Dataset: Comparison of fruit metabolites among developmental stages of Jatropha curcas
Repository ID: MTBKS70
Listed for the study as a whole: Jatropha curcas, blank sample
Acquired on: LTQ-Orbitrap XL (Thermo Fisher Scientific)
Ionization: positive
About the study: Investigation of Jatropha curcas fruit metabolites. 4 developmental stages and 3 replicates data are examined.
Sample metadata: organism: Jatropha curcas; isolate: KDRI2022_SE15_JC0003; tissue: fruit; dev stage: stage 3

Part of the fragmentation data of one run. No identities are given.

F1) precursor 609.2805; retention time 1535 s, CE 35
449.1967 ... 100
398.2139 ... 98
448.1869 ... 58
397.2381 ... 55
578.4277 ... 26
195.0692 ... 14
366.2162 ... 12
577.7880 ... 12
437.1498 ... 11
369.2373 ... 9

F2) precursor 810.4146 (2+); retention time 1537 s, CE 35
736.9862 ... 100
736.3522 ... 89
680.0461 ... 79
801.9144 ... 57
1164.4468 ... 32
788.2111 ... 28
722.6226 ... 22
681.1203 ... 19
1165.4807 ... 18
666.6390 ... 15

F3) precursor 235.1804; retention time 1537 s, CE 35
86.0298 ... 100
87.0515 ... 6

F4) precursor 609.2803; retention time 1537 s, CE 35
398.2295 ... 100
449.2477 ... 98
448.2421 ... 61
397.2224 ... 57
578.2525 ... 32
195.0938 ... 15
366.2894 ... 13
437.2430 ... 10
436.3958 ... 10
369.2219 ... 10

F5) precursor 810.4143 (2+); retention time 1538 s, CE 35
736.5628 ... 100
680.5348 ... 29
679.7696 ... 25
1164.4574 ... 17
737.6115 ... 16
722.7922 ... 13
1165.5066 ... 11
801.7414 ... 11
787.8057 ... 9
788.5558 ... 8

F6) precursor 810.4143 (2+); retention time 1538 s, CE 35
736.6135 ... 100
680.0368 ... 49
801.8103 ... 29
737.6371 ... 21
1164.4995 ... 15
666.1586 ... 13
1165.5105 ... 11
722.6645 ... 11
681.0526 ... 10
1065.4182 ... 9

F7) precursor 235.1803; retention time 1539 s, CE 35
86.0560 ... 100
87.1081 ... 6

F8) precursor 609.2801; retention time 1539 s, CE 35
398.2147 ... 100
449.2004 ... 98
448.2368 ... 59
397.2239 ... 58
578.2703 ... 36
195.0693 ... 17
366.2576 ... 16
437.2385 ... 14
369.2758 ... 8
236.1098 ... 8

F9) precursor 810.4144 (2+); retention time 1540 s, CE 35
736.5757 ... 100
680.7078 ... 30
679.8892 ... 28
801.8860 ... 25
1164.4850 ... 18
737.4261 ... 17
666.1081 ... 12
1165.4957 ... 12
722.6970 ... 11
788.5950 ... 9

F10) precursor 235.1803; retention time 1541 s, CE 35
86.0540 ... 100
87.0534 ... 5

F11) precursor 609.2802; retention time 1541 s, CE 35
398.1968 ... 100
449.2102 ... 95
448.2133 ... 68
397.1929 ... 56
578.3420 ... 28
195.0538 ... 18
577.7078 ... 16
366.2299 ... 15
437.1440 ... 12
436.2421 ... 12

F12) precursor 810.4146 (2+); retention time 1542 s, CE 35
736.6078 ... 100
801.9228 ... 34
680.5145 ... 32
679.8309 ... 26
1164.4438 ... 17
737.5612 ... 15
788.0844 ... 13
1165.4778 ... 13
722.6070 ... 11
666.0881 ... 10

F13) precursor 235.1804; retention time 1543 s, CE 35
86.0535 ... 100
87.0631 ... 5

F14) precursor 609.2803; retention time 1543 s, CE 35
449.2477 ... 100
398.2360 ... 96
448.1968 ... 63
397.1930 ... 56
578.4023 ... 29
195.0317 ... 18
366.2390 ... 15
437.1687 ... 12
577.6523 ... 12
436.2977 ... 9

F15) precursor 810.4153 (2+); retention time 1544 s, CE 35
736.3849 ... 100
737.0540 ... 82
680.0888 ... 80
801.7687 ... 31
1164.4102 ... 31
788.1273 ... 26
1165.4194 ... 20
666.0858 ... 16
681.1132 ... 15
1065.4692 ... 12

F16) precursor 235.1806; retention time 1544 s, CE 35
86.0626 ... 100
87.0558 ... 6

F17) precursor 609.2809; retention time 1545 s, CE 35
398.2165 ... 100
449.2369 ... 94
448.1898 ... 64
397.2448 ... 55
578.3106 ... 31
195.0507 ... 16
437.1404 ... 13
366.2024 ... 12
368.2571 ... 9
436.2472 ... 9

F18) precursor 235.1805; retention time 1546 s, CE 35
86.0618 ... 100
87.1626 ... 5

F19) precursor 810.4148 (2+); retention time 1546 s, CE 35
736.3452 ... 100
737.0834 ... 91
679.7820 ... 46
801.7848 ... 46
680.5456 ... 45
1164.4814 ... 31
788.6130 ... 19
666.0482 ... 18
722.6335 ... 17
787.8091 ... 16

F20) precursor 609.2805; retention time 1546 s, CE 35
398.2686 ... 100
449.2559 ... 98
448.2223 ... 65
397.2021 ... 62
578.3540 ... 39
195.1043 ... 21
366.2315 ... 13
437.1536 ... 12
365.2545 ... 10
369.2972 ... 10

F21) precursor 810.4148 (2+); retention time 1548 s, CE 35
736.5683 ... 100
679.8387 ... 28
680.5508 ... 21
1164.4094 ... 19
737.5800 ... 16
801.8045 ... 13
666.0833 ... 10
722.5912 ... 10
1165.4899 ... 9
787.9219 ... 9

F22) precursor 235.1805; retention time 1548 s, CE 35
86.0566 ... 100
87.0632 ... 6

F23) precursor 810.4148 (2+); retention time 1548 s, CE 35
736.4560 ... 100
737.1111 ... 68
680.5096 ... 46
801.9254 ... 45
679.8445 ... 37
1164.4502 ... 27
788.1024 ... 21
1165.5693 ... 17
665.9099 ... 14
1221.5508 ... 13

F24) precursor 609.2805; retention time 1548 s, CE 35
449.2421 ... 100
398.2766 ... 89
397.3399 ... 68
448.2377 ... 64
578.3364 ... 36
195.0830 ... 17
437.2573 ... 14
366.2375 ... 14
369.1770 ... 10
436.1884 ... 9

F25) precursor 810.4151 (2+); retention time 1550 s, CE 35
737.0173 ... 100
680.0646 ... 74
736.3207 ... 72
801.9487 ... 51
1164.4890 ... 25
722.6409 ... 21
788.0966 ... 20
666.0774 ... 20
1165.5056 ... 17
681.0259 ... 15

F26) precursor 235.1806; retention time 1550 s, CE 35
86.0187 ... 100
87.1102 ... 6

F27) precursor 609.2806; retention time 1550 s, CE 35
449.2212 ... 100
398.2302 ... 98
448.2119 ... 56
397.2443 ... 54
578.2703 ... 32
195.1088 ... 15
366.2172 ... 14
437.2480 ... 12
436.1979 ... 11
369.1689 ... 10

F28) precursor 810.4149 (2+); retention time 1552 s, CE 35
736.5467 ... 100
801.7944 ... 29
680.5334 ... 29
679.8004 ... 26
737.5231 ... 24
1164.5430 ... 19
666.0525 ... 13
788.5720 ... 12
1165.5465 ... 11
1065.4266 ... 9

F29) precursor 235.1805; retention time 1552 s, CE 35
86.0213 ... 100
87.1037 ... 6

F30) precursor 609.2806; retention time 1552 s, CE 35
398.2659 ... 100
449.2263 ... 96
448.2454 ... 73
397.2275 ... 61
578.3144 ... 35
195.0303 ... 18
366.2458 ... 13
437.2714 ... 11
369.1983 ... 11
365.2829 ... 8

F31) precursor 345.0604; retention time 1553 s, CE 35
313.0817 ... 100
330.0478 ... 66
314.1110 ... 25
331.0613 ... 12

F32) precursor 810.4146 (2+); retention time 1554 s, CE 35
736.6864 ... 100
680.5320 ... 42
802.5019 ... 41
737.4738 ... 28
679.9119 ... 28
801.8106 ... 26
1165.4945 ... 20
788.5146 ... 17
722.7326 ... 17
666.5206 ... 16

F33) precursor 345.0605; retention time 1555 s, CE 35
313.0574 ... 100
330.0109 ... 65
314.0854 ... 26
331.1394 ... 11

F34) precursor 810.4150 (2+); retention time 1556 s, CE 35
736.2800 ... 100
736.9174 ... 88
801.9443 ... 57
679.7791 ... 44
680.5079 ... 44
1164.4097 ... 32
737.5438 ... 32
1165.4761 ... 21
788.5144 ... 20
722.5831 ... 19

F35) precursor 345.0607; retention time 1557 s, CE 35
313.0654 ... 100
330.0671 ... 64
314.0793 ... 27
331.0782 ... 11

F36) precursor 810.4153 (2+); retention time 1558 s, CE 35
737.0513 ... 100
680.5483 ... 48
802.4725 ... 47
736.3471 ... 26
1165.3843 ... 20
679.8696 ... 19
666.2036 ... 16
801.7937 ... 16
1164.4718 ... 15
722.7338 ... 14

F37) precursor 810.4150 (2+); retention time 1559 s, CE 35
736.5713 ... 100
680.0470 ... 49
737.5754 ... 21
1164.4630 ... 19
801.7372 ... 13
666.1154 ... 12
722.6252 ... 12
1165.4717 ... 10
788.5946 ... 9
681.1091 ... 9

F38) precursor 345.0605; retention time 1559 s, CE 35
313.0734 ... 100
330.0603 ... 65
314.0518 ... 24
331.1044 ... 11

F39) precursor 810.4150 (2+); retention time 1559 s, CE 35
737.0416 ... 100
680.5084 ... 58
736.3268 ... 53
801.8324 ... 42
802.5281 ... 31
679.7866 ... 29
1164.3982 ... 23
1165.4834 ... 22
788.1943 ... 18
666.5571 ... 15

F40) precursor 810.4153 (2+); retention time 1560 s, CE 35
737.0815 ... 100
736.3099 ... 94
680.0325 ... 81
1164.4480 ... 34
801.7830 ... 24
788.1466 ... 24
722.5684 ... 21
1165.4956 ... 20
665.8279 ... 15
681.0412 ... 14

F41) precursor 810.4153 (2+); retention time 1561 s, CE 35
736.5986 ... 100
801.8298 ... 28
680.5330 ... 27
679.8115 ... 24
737.5602 ... 24
1164.5330 ... 20
722.6912 ... 15
788.1136 ... 13
666.0870 ... 12
1165.4639 ... 11

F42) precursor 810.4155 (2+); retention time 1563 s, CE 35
737.1289 ... 100
736.3339 ... 89
679.8852 ... 48
680.6755 ... 45
802.0479 ... 42
1164.4304 ... 30
788.0969 ... 25
666.1215 ... 19
1165.4845 ... 18
1065.4399 ... 12

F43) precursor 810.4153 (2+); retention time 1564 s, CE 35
736.5657 ... 100
680.0698 ... 52
737.5383 ... 22
1164.4513 ... 18
801.7741 ... 17
722.6066 ... 14
788.0688 ... 14
1165.4497 ... 12
680.9344 ... 9
665.9046 ... 8

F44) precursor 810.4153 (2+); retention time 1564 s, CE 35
736.5731 ... 100
680.0225 ... 48
801.7368 ... 24
737.5494 ... 24
1164.4055 ... 23
666.0590 ... 14
681.0507 ... 11
787.8963 ... 11
1165.4568 ... 9
723.1487 ... 8

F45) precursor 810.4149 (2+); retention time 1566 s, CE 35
736.5813 ... 100
680.0502 ... 52
737.5638 ... 21
1164.4677 ... 21
722.6684 ... 15
1165.5486 ... 13
681.0258 ... 11
802.0577 ... 10
788.5414 ... 10
787.7885 ... 9

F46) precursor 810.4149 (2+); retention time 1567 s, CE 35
736.5314 ... 100
680.5296 ... 33
679.7737 ... 32
801.7783 ... 24
737.5454 ... 23
1164.4438 ... 21
1165.5192 ... 13
666.0778 ... 10
722.5777 ... 10
787.8016 ... 9

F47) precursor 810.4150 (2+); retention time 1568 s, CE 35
736.5570 ... 100
680.6113 ... 34
679.8007 ... 28
737.5018 ... 22
1164.4272 ... 15
722.5903 ... 14
801.7278 ... 13
788.0052 ... 12
1165.4916 ... 12
1221.4641 ... 7

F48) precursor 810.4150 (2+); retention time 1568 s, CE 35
736.3657 ... 100
737.0665 ... 95
680.0468 ... 81
801.7389 ... 39
1164.3926 ... 31
681.0805 ... 22
666.0660 ... 21
1165.5066 ... 19
788.6080 ... 18
787.8243 ... 18

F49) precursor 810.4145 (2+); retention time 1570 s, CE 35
736.5658 ... 100
680.0590 ... 52
737.5491 ... 20
1164.5273 ... 20
788.0392 ... 14
722.6423 ... 13
666.1043 ... 13
801.7303 ... 12
681.0677 ... 12
1165.5127 ... 11

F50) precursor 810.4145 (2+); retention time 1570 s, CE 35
737.0854 ... 100
736.3293 ... 75
801.9033 ... 51
680.5075 ... 43
679.8370 ... 35
1164.4010 ... 30
788.1260 ... 24
1165.4083 ... 17
1065.4297 ... 14
722.3357 ... 12

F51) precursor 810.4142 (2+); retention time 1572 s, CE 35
736.6239 ... 100
680.0398 ... 49
1164.4498 ... 19
737.5655 ... 16
722.6243 ... 13
1165.4490 ... 12
801.7128 ... 12
666.0974 ... 12
681.0659 ... 11
788.6062 ... 11

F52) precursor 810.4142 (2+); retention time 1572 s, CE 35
736.5838 ... 100
680.5672 ... 30
679.7923 ... 27
737.5633 ... 27
801.7456 ... 24
1164.4794 ... 20
1165.5264 ... 14
666.0740 ... 14
722.6578 ... 13
788.6917 ... 11

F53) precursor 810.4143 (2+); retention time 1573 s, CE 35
736.5478 ... 100
680.0397 ... 50
737.5229 ... 22
1164.4065 ... 20
1165.5513 ... 14
666.0940 ... 13
681.2134 ... 13
801.7728 ... 12
788.4516 ... 12
1221.5205 ... 9

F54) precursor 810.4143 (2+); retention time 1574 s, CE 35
736.5632 ... 100
801.8165 ... 26
679.8052 ... 25
680.4095 ... 24
737.5165 ... 22
1164.4106 ... 18
788.0857 ... 17
666.1311 ... 13
722.6362 ... 11
1165.4459 ... 11

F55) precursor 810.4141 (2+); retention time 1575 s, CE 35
737.0526 ... 100
736.2858 ... 96
679.8120 ... 49
680.5983 ... 44
1164.4773 ... 31
788.0464 ... 27
801.6993 ... 24
666.1977 ... 23
1165.5227 ... 18
1221.4470 ... 14

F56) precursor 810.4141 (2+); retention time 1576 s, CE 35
736.3648 ... 100
737.1590 ... 93
680.0724 ... 71
802.0563 ... 50
1164.4220 ... 26
788.1256 ... 24
1165.4717 ... 18
681.1108 ... 15
722.6271 ... 15
1221.4780 ... 11

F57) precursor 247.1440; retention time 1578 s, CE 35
99.0745 ... 100
100.0718 ... 16
143.0462 ... 15
187.1192 ... 14
188.0964 ... 12
101.0707 ... 7
117.1518 ... 7
131.0205 ... 7
229.0923 ... 5

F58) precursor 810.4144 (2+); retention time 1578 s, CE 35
736.5898 ... 100
680.5518 ... 28
801.9431 ... 27
679.8118 ... 25
737.5223 ... 18
1164.4734 ... 17
788.0920 ... 16
666.0595 ... 13
1165.4779 ... 11
1221.5173 ... 8

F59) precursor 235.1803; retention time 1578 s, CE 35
86.0418 ... 100
87.0500 ... 54
166.0275 ... 13

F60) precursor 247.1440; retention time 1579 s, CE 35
99.0673 ... 100
100.0529 ... 15
143.1161 ... 14
187.1578 ... 14
188.1107 ... 11
101.0548 ... 8
117.1576 ... 7
229.0720 ... 6
131.0215 ... 6

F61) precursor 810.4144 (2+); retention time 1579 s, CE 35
736.3801 ... 100
737.0549 ... 78
680.0951 ... 78
1164.4191 ... 31
788.0186 ... 31
722.6360 ... 22
801.8375 ... 21
1165.4884 ... 19
681.0478 ... 16
665.8597 ... 13

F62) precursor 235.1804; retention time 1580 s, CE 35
86.0589 ... 100
87.0649 ... 7

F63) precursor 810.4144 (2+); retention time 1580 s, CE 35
737.0825 ... 100
680.1479 ... 68
736.4331 ... 52
802.4742 ... 38
801.7717 ... 36
1165.4668 ... 21
788.2060 ... 18
1164.4427 ... 18
722.7902 ... 17
666.3987 ... 16

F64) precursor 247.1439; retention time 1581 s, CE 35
99.0674 ... 100
100.0830 ... 16
187.1193 ... 14
143.0524 ... 13
188.0903 ... 12
101.1083 ... 7
117.0869 ... 7
131.0038 ... 6
229.0016 ... 5

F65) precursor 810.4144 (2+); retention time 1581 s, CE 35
736.3801 ... 100
737.0524 ... 80
679.9802 ... 80
1164.3929 ... 27
801.8981 ... 24
680.9642 ... 21
1165.4946 ... 21
665.8003 ... 13
787.8497 ... 12
722.3881 ... 12

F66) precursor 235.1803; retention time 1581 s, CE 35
86.0306 ... 100
87.0997 ... 6

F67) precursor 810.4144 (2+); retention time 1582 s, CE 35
736.7156 ... 100
680.4659 ... 48
802.4748 ... 35
801.7888 ... 29
679.7909 ... 20
737.5233 ... 19
1165.4520 ... 19
1164.4554 ... 17
788.5352 ... 17
722.7110 ... 14

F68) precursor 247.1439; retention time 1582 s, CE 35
99.0602 ... 100
100.0444 ... 17
187.0741 ... 14
143.0358 ... 14
188.1144 ... 11
101.0714 ... 7
229.0789 ... 7
131.0606 ... 6
117.1210 ... 6

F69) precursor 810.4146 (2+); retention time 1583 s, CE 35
736.3536 ... 100
737.1220 ... 93
680.0611 ... 85
1164.4182 ... 27
666.2826 ... 24
801.8189 ... 22
788.0424 ... 22
681.1088 ... 18
1165.5352 ... 17
722.6169 ... 16

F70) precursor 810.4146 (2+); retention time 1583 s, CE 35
736.5949 ... 100
680.0709 ... 45
801.7654 ... 26
1164.4033 ... 16
737.5358 ... 16
788.0833 ... 14
666.1132 ... 12
722.6451 ... 11
681.0169 ... 11
1165.4802 ... 10

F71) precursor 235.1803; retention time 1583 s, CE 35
86.0280 ... 100
87.0382 ... 46
166.1030 ... 15

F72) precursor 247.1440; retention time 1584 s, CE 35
99.0819 ... 100
187.1342 ... 16
100.0695 ... 16
143.0719 ... 13
188.1043 ... 11
101.1169 ... 8
131.0362 ... 7
229.1442 ... 6

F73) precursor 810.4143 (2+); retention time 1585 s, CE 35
736.3527 ... 100
737.1252 ... 94
679.8103 ... 48
680.4498 ... 31
1164.4310 ... 30
788.0552 ... 28
801.7641 ... 22
1165.4490 ... 22
722.5960 ... 22
666.0771 ... 21

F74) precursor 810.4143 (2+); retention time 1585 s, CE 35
737.0972 ... 100
680.1069 ... 75
736.3271 ... 70
801.7833 ... 38
1164.4459 ... 25
1165.4836 ... 17
666.1017 ... 17
788.4836 ... 16
723.1093 ... 14
787.8535 ... 12

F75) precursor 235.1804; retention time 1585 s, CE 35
86.0418 ... 100
87.0787 ... 52
166.1187 ... 12

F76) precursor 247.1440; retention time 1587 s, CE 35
99.0664 ... 100
187.1478 ... 16
100.0290 ... 15
143.0323 ... 13
188.1595 ... 12
101.0670 ... 7
117.0289 ... 7
130.9725 ... 7
229.1293 ... 5

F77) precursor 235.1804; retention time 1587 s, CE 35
86.0315 ... 100
87.1248 ... 6

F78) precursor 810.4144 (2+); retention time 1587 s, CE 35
736.7502 ... 100
802.3790 ... 58
680.2812 ... 55
737.5296 ... 32
1165.5221 ... 20
788.3288 ... 18
722.8959 ... 17
666.3565 ... 12
681.0670 ... 12
1164.5326 ... 12

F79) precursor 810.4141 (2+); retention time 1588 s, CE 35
736.5789 ... 100
680.0411 ... 49
737.5480 ... 22
1164.4941 ... 19
666.0945 ... 15
722.5663 ... 13
801.7130 ... 13
1165.4574 ... 12
788.4161 ... 10
681.0989 ... 10

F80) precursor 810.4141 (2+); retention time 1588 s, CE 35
736.2889 ... 100
680.0922 ... 90
736.8942 ... 76
801.9247 ... 56
737.6482 ... 43
1164.4412 ... 35
722.5959 ... 22
666.0566 ... 22
1165.4841 ... 19
787.8367 ... 17

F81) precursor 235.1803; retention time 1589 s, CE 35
86.0125 ... 100
87.0474 ... 6

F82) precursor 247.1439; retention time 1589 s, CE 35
99.0300 ... 100
143.1373 ... 13
187.0900 ... 12
188.0912 ... 10
100.0927 ... 9
229.0892 ... 8
101.0806 ... 6
117.0783 ... 5
131.0952 ... 5

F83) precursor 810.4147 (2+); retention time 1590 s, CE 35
736.3726 ... 100
737.0405 ... 88
680.5030 ... 52
679.7744 ... 40
1164.4192 ... 37
801.7740 ... 25
1165.4889 ... 24
788.0925 ... 22
666.0771 ... 20
722.5964 ... 18

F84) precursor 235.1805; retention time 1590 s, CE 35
86.0321 ... 100
87.0734 ... 5

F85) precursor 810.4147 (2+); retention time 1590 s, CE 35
736.5773 ... 100
801.9222 ... 31
680.5079 ... 30
679.8054 ... 28
737.5084 ... 23
1164.3789 ... 18
788.1206 ... 15
1165.4052 ... 13
722.3574 ... 9
1065.3690 ... 9

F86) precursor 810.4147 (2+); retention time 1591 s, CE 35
736.2752 ... 100
736.9146 ... 69
680.5167 ... 49
679.8019 ... 46
737.5542 ... 31
1164.4167 ... 31
788.0812 ... 27
801.7271 ... 23
1165.4861 ... 19
665.9776 ... 19

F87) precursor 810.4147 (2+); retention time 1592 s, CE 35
736.5715 ... 100
680.0385 ... 49
802.1618 ... 23
737.6062 ... 22
1164.4636 ... 19
722.6295 ... 11
1165.4960 ... 10
681.0311 ... 10
788.3945 ... 9
787.7709 ... 8

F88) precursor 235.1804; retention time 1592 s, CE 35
86.0331 ... 100
87.1193 ... 6

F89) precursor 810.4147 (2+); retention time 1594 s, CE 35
737.0289 ... 100
736.3019 ... 82
680.0439 ... 77
801.7962 ... 42
1164.4834 ... 25
788.0903 ... 23
681.0174 ... 16
1165.4711 ... 16
722.5837 ... 15
1065.4014 ... 12

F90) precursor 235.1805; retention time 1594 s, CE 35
86.0214 ... 100
87.0565 ... 7

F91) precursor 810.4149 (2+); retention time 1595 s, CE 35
736.5590 ... 100
680.5851 ... 42
679.8104 ... 32
737.4930 ... 24
1164.4965 ... 23
802.0385 ... 12
722.6974 ... 12
666.5749 ... 12
1165.4131 ... 10
787.7972 ... 10

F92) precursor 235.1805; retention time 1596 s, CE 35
86.0347 ... 100
87.1322 ... 6

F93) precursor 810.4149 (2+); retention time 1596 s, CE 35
736.5786 ... 100
680.5479 ... 29
679.7716 ... 26
801.7726 ... 25
737.5438 ... 23
1164.4598 ... 18
788.6682 ... 12
666.1039 ... 12
722.6075 ... 11
1165.4868 ... 11

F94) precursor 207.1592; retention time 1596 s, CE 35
151.0581 ... 100
133.0439 ... 59
145.0345 ... 35
89.0394 ... 29

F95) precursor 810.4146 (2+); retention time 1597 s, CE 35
737.0705 ... 100
736.3287 ... 83
680.6243 ... 46
679.8264 ... 41
1164.4856 ... 25
788.0774 ... 23
802.1235 ... 20
666.0989 ... 19
1165.4818 ... 18
723.0598 ... 14

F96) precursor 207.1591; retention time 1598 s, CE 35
151.0484 ... 100
133.1156 ... 55
145.0370 ... 33
89.0493 ... 31

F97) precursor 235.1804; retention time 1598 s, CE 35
86.0617 ... 100
87.1269 ... 6

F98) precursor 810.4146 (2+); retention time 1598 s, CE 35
736.6365 ... 100
680.1063 ... 57
801.7990 ... 38
802.4351 ... 22
737.5621 ... 21
1164.4728 ... 18
666.1730 ... 16
1165.5205 ... 15
723.0487 ... 11
788.4512 ... 10

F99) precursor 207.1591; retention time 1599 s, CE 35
151.0549 ... 100
133.0923 ... 56
145.0370 ... 35
89.0652 ... 29

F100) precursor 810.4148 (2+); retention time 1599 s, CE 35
736.3641 ... 100
737.0616 ... 87
680.4885 ... 48
679.7993 ... 44
1164.4572 ... 33
722.5960 ... 23
788.0231 ... 23
801.8196 ... 21
1165.4757 ... 20
1065.3787 ... 14
